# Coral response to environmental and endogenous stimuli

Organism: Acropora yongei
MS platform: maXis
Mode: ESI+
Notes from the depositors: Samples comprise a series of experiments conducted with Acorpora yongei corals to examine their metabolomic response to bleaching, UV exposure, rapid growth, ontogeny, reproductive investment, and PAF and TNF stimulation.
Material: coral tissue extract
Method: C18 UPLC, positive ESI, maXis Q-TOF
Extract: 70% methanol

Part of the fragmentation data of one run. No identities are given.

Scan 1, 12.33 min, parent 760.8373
135.0108 14
158.9680 57
216.9254 16
218.9202 12
226.9520 100
228.9592 15
242.9216 12
265.9626 17
268.9340 18
286.9112 16
294.9366 27
298.9059 12
336.9372 22
352.8994 54
354.8968 12
362.9339 17
404.9085 34
412.8763 12
422.8741 18
422.9018 14
430.9129 32
474.9411 15
488.8596 14
515.8884 14
540.8936 13
556.9917 16
558.9143 14
756.7869 12

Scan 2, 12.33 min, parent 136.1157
91.0509 2
92.0519 2
93.0685 3
94.0626 4
94.0773 2
96.0818 3
103.0508 3
105.0586 2
106.0657 18
107.0759 1
108.0813 3
108.1138 1
116.0558 2
116.9300 3
117.0585 3
118.0636 6
119.0818 2
120.0812 50
121.0890 100
122.0936 10
122.9251 2
123.0686 1
124.0819 3
131.8821 1
132.0810 3
134.0974 17
136.1124 21

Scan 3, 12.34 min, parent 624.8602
150.1209 11
158.9655 32
198.9509 12
216.9212 50
217.0695 12
218.9194 13
219.1003 16
226.9517 100
228.9624 11
243.9434 13
266.9992 17
268.9637 12
270.9821 12
281.9301 20
282.9870 14
286.9007 14
311.2888 13
336.9275 27
344.9243 13
352.9166 16
362.7079 13
369.1913 12
420.8962 19
424.8429 13
434.8941 12
437.2005 13
621.5140 12
622.4272 12

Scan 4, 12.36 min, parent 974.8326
158.9635 21
226.9517 45
227.9504 9
253.0727 7
268.9636 8
294.9471 11
295.9478 10
333.9541 8
362.9295 36
364.9360 7
365.0729 12
406.9415 8
430.9124 100
431.9147 15
498.8990 32
499.9006 11
500.9151 11
513.1441 10
543.0510 9
557.0203 9
564.0265 8
566.8986 46
567.8881 14
634.8771 29
702.8690 14
703.8671 12
772.8803 9
885.8171 8

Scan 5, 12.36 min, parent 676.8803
200.9548 37
201.9601 14
226.9516 67
227.9637 10
243.9402 11
265.9631 13
270.9758 30
303.1254 10
333.9432 13
335.0752 10
336.9260 100
362.9354 23
381.2997 16
401.9389 16
404.9170 42
405.6699 11
405.9152 10
406.9518 36
430.9111 10
446.7184 17
469.9108 11
472.8979 28
473.9098 12
502.0872 10
541.9153 13
562.8314 11
611.3157 12
649.7806 10

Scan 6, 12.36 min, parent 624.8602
137.0558 19
216.9243 34
218.9223 33
226.9536 100
265.9628 15
285.0059 16
294.9377 28
333.9577 19
336.9174 15
336.9466 14
351.0758 17
352.8998 38
353.9317 14
362.9262 14
404.9227 17
420.8854 34
421.9272 14
422.8817 15
422.9825 14
430.9085 30
431.9109 14
502.8679 15
509.3328 17
527.3288 18
547.8663 13
557.8754 15
566.8821 14
576.1336 16

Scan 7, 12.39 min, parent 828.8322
135.0042 20
158.9650 17
200.9564 18
214.9988 17
226.9536 100
227.9553 29
268.9509 18
276.8674 18
290.9637 24
294.9403 18
336.9313 26
352.9010 19
362.9165 26
378.9024 19
406.9640 19
420.8901 27
421.8868 34
422.8822 22
430.9138 20
447.8975 20
463.8697 18
467.2233 19
469.9232 16
472.8958 16
488.8799 39
556.8566 18
566.8998 15
676.8688 15

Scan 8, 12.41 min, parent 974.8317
158.9673 14
159.9620 10
226.9513 100
265.9654 11
294.9433 11
310.8972 12
362.9270 39
364.9314 9
429.1763 14
430.9126 90
431.9206 13
472.8954 11
496.1284 11
498.8982 50
530.2840 13
562.0844 10
566.8871 81
566.9594 9
567.9012 19
634.8760 34
635.8734 10
702.8787 24
770.8336 26
770.8881 23
789.8173 9
838.8202 11
965.0760 9
972.8319 10

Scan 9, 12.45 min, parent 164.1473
91.0825 4
94.0637 7
107.0713 2
107.0858 6
108.0807 5
118.0669 4
119.0637 2
120.0806 20
121.0864 9
122.0940 6
124.0776 6
131.0674 4
132.0830 6
133.0870 5
134.0977 61
135.1060 100
135.1358 6
136.1127 9
140.0543 3
141.0358 2
143.0733 4
146.0983 4
147.1040 4
148.1122 25
149.1196 14
150.1184 4
151.0978 3
164.1454 19

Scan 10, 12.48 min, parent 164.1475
91.0539 9
93.0704 7
94.0695 7
103.0529 7
106.0642 14
107.0527 9
107.0715 13
115.0502 5
117.0569 7
118.0679 8
119.0745 9
120.0787 23
121.0927 6
123.0840 9
134.0964 100
134.1612 2
135.1043 82
135.1774 4
136.1095 16
146.0811 8
147.0979 8
148.1122 35
148.8336 2
149.1200 32
150.1247 7
162.1241 10

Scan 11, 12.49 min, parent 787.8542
165.0845 18
176.0726 21
190.0475 15
200.9555 32
226.9534 100
242.9322 26
243.9389 43
270.0056 15
270.9679 15
310.9188 19
311.0065 15
313.0234 16
336.9270 17
341.0687 18
362.9291 41
369.0457 16
378.9186 26
379.9143 28
395.3030 16
404.9205 27
422.8963 17
446.8965 17
447.9109 26
448.9418 26
514.9126 16
585.5628 17
687.2885 16
726.8574 18

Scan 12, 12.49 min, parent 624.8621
158.9645 20
159.9639 16
200.9509 27
216.9261 30
218.9241 14
226.9529 100
227.9592 13
270.9699 12
283.2681 23
286.9038 15
294.9401 15
311.2908 16
336.9302 16
350.9637 10
352.9063 16
353.0996 11
362.9237 14
369.8949 13
404.9027 10
416.8854 11
490.4318 10
502.8954 10
540.9102 14
553.3717 12
577.3042 11
621.4341 12
622.4545 16
622.5261 16

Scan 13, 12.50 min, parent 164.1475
94.0674 9
103.0527 6
106.0644 9
107.0764 6
119.0699 8
120.0815 27
121.0883 11
128.0611 5
132.0827 16
134.0970 76
135.1046 100
135.1667 3
135.8397 6
136.0416 4
136.1077 12
142.0630 3
146.0736 5
146.0971 6
146.1819 3
147.1001 6
148.1142 13
149.1215 28
150.1180 8
160.0928 6
164.1436 16

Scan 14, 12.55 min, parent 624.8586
200.9556 54
202.9624 15
213.9637 18
216.9250 79
217.1016 21
226.9520 100
227.9695 17
242.9278 24
243.9474 20
263.1289 19
267.9656 22
268.9667 17
270.9830 19
274.0758 21
281.9365 16
294.9348 16
309.0022 19
337.1254 22
353.9227 17
362.9539 17
366.8988 22
404.9182 17
406.8891 17
407.9456 22
444.0972 22
458.8802 16
478.2213 20
571.2997 17

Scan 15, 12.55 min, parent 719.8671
106.9518 8
132.9928 8
135.0023 9
158.9630 19
200.9524 13
205.0944 11
216.9209 10
226.9528 100
227.9557 8
243.9431 8
245.9366 8
270.9757 9
294.9415 8
315.0380 10
336.9245 14
362.9327 14
376.9170 9
378.9262 9
379.9153 13
382.0304 9
403.8519 8
406.9413 10
430.9103 8
448.8996 8
462.8695 10
466.8481 9
515.7618 8
532.8865 9

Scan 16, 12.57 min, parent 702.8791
150.1256 4
158.9641 13
175.0389 3
226.9523 100
227.9574 6
228.9558 6
233.1519 3
243.9507 5
276.9330 3
294.9394 11
295.9446 4
296.9409 4
362.9290 43
363.9375 3
365.9248 3
378.9131 3
380.9496 3
396.9308 3
430.9135 12
431.9202 5
439.1746 3
488.8595 3
501.8861 3
502.8808 3
518.4317 3
576.3193 2
612.8611 3
616.8237 3

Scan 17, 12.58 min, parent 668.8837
149.0692 13
158.9652 32
200.9543 17
226.9505 100
243.9338 13
265.9683 15
270.9941 18
288.1962 16
296.9890 14
337.9333 13
354.8929 17
362.9350 58
363.9365 17
381.6764 17
396.8770 29
397.0497 15
417.2307 17
430.9120 47
431.9188 13
462.8684 14
498.8990 26
500.9146 14
515.8792 13
566.8837 25
566.9222 18
582.8544 14
634.8712 24
653.0460 16

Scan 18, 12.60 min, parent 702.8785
129.9874 2
143.9983 2
158.9643 10
175.9538 2
226.9524 100
227.9542 2
228.9593 2
294.9426 17
322.0531 2
362.9285 22
364.9337 4
366.0621 2
369.7763 2
380.9110 2
429.1029 2
430.9151 11
431.9209 3
432.8998 2
433.9190 2
434.8896 3
437.2044 2
474.8935 2
475.3273 2
492.1390 2
498.9019 2
505.2402 2
567.1453 2
700.5096 2

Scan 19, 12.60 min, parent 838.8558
200.9488 7
226.9520 74
227.9516 7
242.9217 6
243.9277 9
294.9420 31
327.0222 8
332.7295 6
362.9288 100
363.9261 13
409.1122 8
430.9127 78
431.9134 11
432.9173 9
437.2127 7
447.8925 6
498.9055 38
499.9202 9
566.8951 15
570.8623 6
634.8311 6
634.8732 7
650.8513 6
702.8133 7
704.2914 7
704.8619 6
737.6657 8
838.8524 7

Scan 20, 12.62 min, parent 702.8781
158.9632 11
162.9410 2
221.0752 2
226.9521 100
227.9550 3
228.9581 3
242.9246 2
257.0323 2
290.1387 2
294.9380 19
295.9575 3
336.9243 4
349.9502 3
359.8666 2
362.9258 27
364.9266 2
365.1029 2
430.9135 7
436.9586 2
437.8784 2
498.9033 3
560.8872 2
571.8657 2
573.1752 2
623.8273 3
635.5178 3
645.5813 3
700.6198 3

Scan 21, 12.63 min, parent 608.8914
129.9873 22
150.1256 10
156.0746 13
185.0518 12
198.9590 10
200.9522 57
226.9492 22
228.9561 11
265.9656 29
268.9497 13
270.9806 20
291.0988 11
295.0201 13
309.9894 11
336.9309 100
337.3884 10
337.9267 13
341.1678 11
344.9238 11
362.9114 11
379.9404 11
393.3071 10
402.9044 12
404.9159 27
472.8950 19
525.2829 11
606.3631 10
606.4067 11

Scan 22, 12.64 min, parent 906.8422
158.9636 22
172.9856 8
226.9536 49
227.9540 10
242.9159 9
251.1220 8
294.9419 23
326.8846 9
362.9248 49
430.9148 100
431.9231 15
432.9144 7
433.9262 10
434.9134 9
472.8994 13
498.9009 70
499.9043 8
516.9409 8
540.8811 9
541.3857 8
566.8851 46
587.8511 7
634.8997 9
635.8881 7
674.8016 8
744.8538 8
767.1182 8
770.8430 10

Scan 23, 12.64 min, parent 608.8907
135.0013 15
135.0475 12
200.9518 86
208.9567 12
226.9528 25
227.9600 16
265.9570 28
270.9774 40
271.9772 16
273.2258 14
276.9292 15
285.2907 12
294.9398 17
336.9266 100
337.9400 25
398.8871 16
404.9117 30
430.9048 14
447.8967 22
449.8900 12
472.8993 17
498.8969 13
514.9068 12
567.4424 13
590.4402 14
606.4338 13
606.5258 12
607.3838 18

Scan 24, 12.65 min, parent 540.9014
132.9856 8
135.0013 12
158.9616 21
159.9719 7
198.9811 6
200.9530 100
202.9903 10
221.1162 7
226.9492 22
242.9552 8
243.9395 6
248.9538 6
265.9630 12
269.1064 6
270.9476 8
270.9976 8
301.2115 7
303.1488 6
329.2492 8
337.1177 8
341.0679 6
357.0475 7
362.9341 6
420.8719 6
471.1872 6
472.3413 6
503.3128 7
537.0925 7

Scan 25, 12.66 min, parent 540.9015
107.9688 10
129.9872 12
135.0060 26
145.9558 11
158.9647 19
175.9535 10
193.0827 9
197.9806 10
200.9529 100
212.1015 8
217.0837 11
218.9614 9
223.0947 8
226.9554 23
244.9852 15
257.1086 9
262.1430 15
263.1622 9
265.9589 13
278.1429 12
309.9085 9
338.0757 9
407.3583 8
418.3000 11
446.8731 8
481.0187 11
506.3180 9
539.3354 13

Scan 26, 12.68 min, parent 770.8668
106.9540 3
158.9649 15
200.9461 3
226.9519 100
227.9572 6
228.9551 4
270.9714 4
294.9395 13
296.9497 4
298.9165 3
362.9294 65
364.9290 4
404.9195 4
430.9147 34
431.9101 3
432.0393 3
449.9295 4
498.9062 5
499.1086 3
503.8683 3
566.8785 4
568.9102 3
608.8925 4
657.8362 3
674.9124 4
695.8984 4
699.5150 3
702.9141 3

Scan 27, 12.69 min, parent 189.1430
122.0947 13
132.0742 16
134.0963 100
134.1637 7
135.1037 15
136.0954 10
145.0775 9
147.1029 9
148.1114 12
149.1217 60
159.0952 7
160.1160 16
163.0911 13
172.1209 13
174.1142 36
176.1388 14
177.1068 15
189.1399 24

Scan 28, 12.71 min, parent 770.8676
158.9649 22
162.0507 5
226.9526 100
227.9541 9
268.9669 4
275.1181 5
277.1387 4
294.9405 17
295.0136 5
295.9407 5
301.2227 4
323.0540 5
362.9290 77
363.9343 6
364.9338 7
414.3782 4
430.9150 45
431.9209 8
498.9003 16
499.8990 5
569.4322 4
634.8833 5
638.8441 6
638.9246 5
645.3140 4
702.8740 5
728.4897 6
738.4608 5

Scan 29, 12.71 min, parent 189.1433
104.0493 14
119.0724 14
121.0874 17
122.0925 13
124.0752 12
131.0720 16
132.0810 11
133.0916 22
134.0972 100
135.0987 26
136.1046 9
145.0823 18
146.0980 15
148.1107 10
149.1184 50
150.1208 15
159.0972 18
160.1144 19
162.1242 13
173.1016 16
174.1240 19
175.1180 7

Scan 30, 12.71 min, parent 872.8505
158.9658 24
226.9527 100
227.9549 14
242.9187 17
265.9692 16
270.9779 15
285.0328 16
294.9414 33
311.0172 14
362.9291 14
381.1326 19
395.9207 15
430.9150 26
431.9109 15
486.8863 15
498.9025 14
566.8851 16
566.9275 15
598.1462 15
600.8506 25
608.8873 14
634.8791 16
673.9044 24
702.8725 15
770.4423 15
770.8588 18
807.3995 16
839.8520 18

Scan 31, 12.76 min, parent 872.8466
158.9609 16
197.0849 18
226.9528 100
229.9502 17
238.1644 16
294.9353 17
298.9667 15
304.9807 21
349.9230 17
362.9296 46
430.9134 24
431.9008 18
495.2102 14
532.8867 16
537.4285 18
556.8629 20
567.8779 15
567.9111 14
598.3091 16
598.8448 28
600.8188 15
605.2170 15
649.2250 14
694.8193 16
703.8768 16
737.1387 14
737.9601 15
744.8366 15

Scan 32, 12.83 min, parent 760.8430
158.9663 27
200.9503 30
216.9253 26
226.9519 100
228.9565 14
265.9727 31
266.9667 16
268.9496 21
270.9884 16
323.9312 16
333.2092 15
352.8990 30
362.9284 22
400.2052 14
420.8845 16
422.8948 14
430.9080 49
431.9194 16
433.3351 15
466.8659 17
472.9079 22
498.9041 19
530.8539 17
540.8802 28
570.8495 14
610.8782 17
685.8292 15
756.7003 15

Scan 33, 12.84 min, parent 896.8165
158.9657 21
200.9517 17
226.9534 100
270.9815 19
312.0501 16
323.2402 17
352.8911 27
354.8935 16
362.9267 35
420.8873 25
430.9138 31
472.8980 18
488.8798 31
490.8636 16
498.9049 17
499.9360 18
504.2124 17
556.8580 30
557.8945 15
643.6068 17
677.8522 18
746.6983 15
751.9669 20
768.8582 17
812.8358 16
825.7914 19
826.5292 16
894.7425 19

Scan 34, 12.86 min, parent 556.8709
129.9852 22
139.0740 14
158.9643 45
177.1016 14
197.9753 12
198.8331 11
200.9532 16
203.0364 18
216.9220 46
217.9374 11
218.9311 16
226.9534 100
270.9831 16
294.9250 14
295.1540 11
305.1838 14
311.2983 11
334.2017 10
363.0758 11
412.8688 19
480.8193 10
489.3356 14
495.2703 13
520.3012 12
525.3750 15
554.5200 14
554.8856 11
555.2607 14

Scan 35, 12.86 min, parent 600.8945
135.0041 9
158.9664 22
176.0306 10
200.9575 8
201.9631 9
226.9526 100
229.0920 9
243.9613 8
249.1557 9
254.2802 8
264.9286 9
294.9386 13
338.9371 8
355.1711 9
362.9288 34
364.9363 9
396.9433 10
430.9192 42
436.8928 13
439.2296 14
498.8991 10
529.7908 9
533.3375 8
566.8961 11
568.3740 10
572.8618 10
598.9208 8
599.3543 13

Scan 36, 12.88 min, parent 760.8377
148.0336 15
158.9668 17
162.8268 14
200.9529 39
216.9221 28
226.9516 100
242.9900 13
286.9208 13
286.9647 15
294.9412 15
306.9000 15
336.9335 18
337.9373 17
352.8975 27
353.9267 15
357.1501 16
362.9286 17
376.8361 13
381.0200 15
419.0623 13
420.8806 20
438.1871 22
444.8485 13
464.2849 13
488.8685 14
599.8071 15
634.9517 15
665.1451 13

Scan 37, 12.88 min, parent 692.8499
158.9659 12
208.9487 11
216.9229 20
218.9206 10
226.9553 50
270.9811 10
284.9119 10
294.9388 10
333.1726 11
336.9310 11
337.9264 11
352.9023 36
362.9282 19
420.8860 100
420.9385 11
422.8783 20
430.9102 21
432.9248 13
473.9088 11
474.9067 11
488.8705 17
490.9126 19
498.9243 13
512.8602 11
576.9842 14
607.2679 12
669.1443 11
690.5430 14

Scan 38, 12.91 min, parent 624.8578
135.0063 11
157.0833 12
158.9646 27
179.1387 11
200.9547 16
216.9263 21
218.9186 13
226.9558 100
242.9280 9
270.9804 19
298.9222 18
336.9284 10
340.3453 11
341.3593 9
345.2385 12
352.8930 11
355.0246 10
362.9315 9
406.9135 13
430.9230 10
434.8774 16
434.9065 11
451.8944 10
516.8837 9
521.4045 10
551.2628 11
622.3527 10
622.5463 11

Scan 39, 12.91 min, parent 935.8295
158.9621 24
173.0856 23
174.9338 16
215.0773 13
226.9492 100
227.9573 16
265.9660 13
352.8829 17
362.9300 25
403.3085 14
430.9095 13
472.8922 15
504.8514 13
505.2137 13
566.8896 22
591.8937 13
598.8571 13
610.8976 13
624.8391 13
637.8486 16
670.2104 13
692.8409 14
702.9139 18
756.6945 13
793.2963 17
838.8528 15
906.8193 13
915.2890 13

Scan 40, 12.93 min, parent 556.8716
90.9780 18
132.9881 15
142.9565 17
158.9637 15
159.9647 14
162.9486 22
200.9498 43
209.0549 17
216.9236 55
226.9492 100
228.9681 14
230.9267 19
232.9210 23
243.9400 20
265.1355 14
270.2732 15
284.9989 15
285.1031 16
286.0414 18
291.1464 14
300.9082 14
336.9158 14
362.9198 20
366.8962 18
366.9229 14
367.1516 17
419.1597 17
554.6033 18

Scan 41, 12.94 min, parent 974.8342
158.9622 15
226.9510 89
228.9591 12
294.9389 14
310.1471 16
352.8900 13
357.1498 13
362.9280 85
406.9561 15
430.9148 100
431.9203 21
447.9134 14
490.8813 16
498.9014 63
499.9133 16
511.9047 12
513.9554 12
543.0226 23
566.8935 47
567.8940 26
634.8768 39
635.8842 12
702.8644 34
729.8003 12
747.6443 12
770.8478 15
838.8533 18
839.9070 14

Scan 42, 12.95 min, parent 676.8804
132.9904 16
158.9603 14
200.9516 25
226.9518 55
239.9653 16
251.1699 15
265.9624 27
270.9827 21
336.9254 100
339.9705 15
362.9244 38
363.9324 15
404.9166 36
405.0324 15
406.9501 26
430.9083 25
443.9042 15
447.9091 15
472.9028 67
473.9126 18
475.8088 15
519.0436 15
537.9241 19
540.8802 31
567.8893 15
604.8128 15
608.8966 16
631.1806 18

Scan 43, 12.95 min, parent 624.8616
138.9539 17
158.9643 50
174.9388 23
200.9504 32
216.9238 38
217.9469 19
218.9216 40
226.9521 100
227.9570 21
230.9228 16
242.9278 18
265.9653 18
270.9822 21
285.1031 20
294.9341 16
311.3118 17
362.9349 21
366.9229 19
409.8852 21
412.8560 20
416.8730 16
421.2158 24
436.8588 22
503.8899 16
579.9800 21
610.8527 17
621.5132 18
623.2062 19

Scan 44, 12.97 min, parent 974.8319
106.9581 13
123.0421 11
158.9664 29
225.1061 11
226.8802 11
226.9533 100
227.9535 12
242.9279 10
294.9409 9
311.9373 10
362.9234 35
379.9135 12
430.9162 97
431.9181 11
438.9664 14
498.9044 50
499.8950 18
564.8065 10
566.8909 52
567.9022 9
568.8670 11
621.8759 12
634.8867 54
670.1947 11
702.8669 21
704.2914 11
706.8500 10
770.8541 15

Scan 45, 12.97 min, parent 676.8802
130.9740 10
160.9682 10
200.9490 17
226.9488 34
227.9546 12
265.9631 14
270.9744 10
336.9302 100
337.9409 13
362.9206 33
364.9283 13
378.9016 10
402.9487 11
404.9173 44
405.9224 10
430.9057 17
471.1064 11
472.9014 12
474.9428 14
515.8841 15
540.8946 22
541.8967 13
542.9442 14
543.9370 14
566.8799 15
608.8871 13
634.8813 11
673.5735 10

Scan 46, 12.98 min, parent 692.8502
158.9633 46
200.9532 51
216.9234 34
218.9206 14
226.9528 100
247.0959 14
286.9117 13
294.9407 14
338.9184 16
352.9000 18
353.0174 13
353.9229 14
354.9018 26
362.9315 14
366.9117 17
404.9045 28
407.9055 18
416.8408 14
430.9137 20
434.8897 25
472.9137 14
492.3907 16
500.9461 14
540.8918 20
566.8799 15
600.8455 14
690.5665 14
690.6401 16

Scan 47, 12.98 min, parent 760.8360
134.9993 14
158.9646 27
197.9751 14
216.9281 19
218.9206 27
219.1238 14
226.9519 100
265.9529 25
270.9745 26
294.9418 15
295.2392 14
336.9367 28
352.8960 56
353.0174 14
354.8979 16
362.9284 25
363.9464 23
378.9366 16
418.9237 15
420.8871 50
430.9146 16
472.9110 15
482.9376 18
489.8724 17
498.9113 16
502.8795 22
566.8894 19
720.8233 15

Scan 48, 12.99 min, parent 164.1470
94.0695 4
105.0464 3
106.0626 3
107.0732 5
108.0745 5
117.0699 2
118.0647 5
120.0817 12
121.0891 10
134.0972 43
134.9716 2
135.1049 100
136.1056 6
137.0372 2
137.1141 2
147.1004 4
148.1130 16
149.0893 4
149.1206 17
150.1246 3

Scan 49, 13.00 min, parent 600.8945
158.9634 82
200.9525 17
216.9289 13
226.9543 100
227.9566 20
257.9362 14
258.9184 13
270.9738 14
294.9368 14
295.9577 16
296.1016 16
326.9034 14
329.0732 13
336.9238 14
359.2593 15
362.9243 75
394.8823 22
396.8795 13
430.9182 77
434.8938 16
498.8958 20
502.8760 17
506.7624 13
566.8989 30
597.6497 14
598.5161 16
598.8812 13
599.3294 17

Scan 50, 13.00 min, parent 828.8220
174.9337 18
189.0776 17
226.9507 100
227.9576 21
242.9310 29
293.1365 16
362.9168 27
376.3185 20
393.1812 18
404.9198 18
405.9264 15
420.8928 25
430.9099 13
498.8911 14
505.1866 17
540.8715 17
556.8525 46
557.8893 14
558.8583 21
621.0771 13
624.8556 29
626.8237 21
668.8044 16
692.8243 13
692.8577 39
693.8205 15
728.9623 24
762.5851 14

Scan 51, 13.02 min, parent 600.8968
117.0848 12
136.1230 9
158.9644 41
189.1021 13
200.9512 13
221.1311 10
226.9520 100
228.9470 12
265.9592 11
270.9775 9
271.9809 9
301.2154 9
326.8949 14
332.9543 10
362.9270 23
394.8746 10
424.8709 9
430.9135 39
431.9186 12
447.9115 13
466.1773 10
498.9036 14
520.8723 9
566.8870 18
571.8655 12
593.8651 10
598.4131 9
598.4521 11
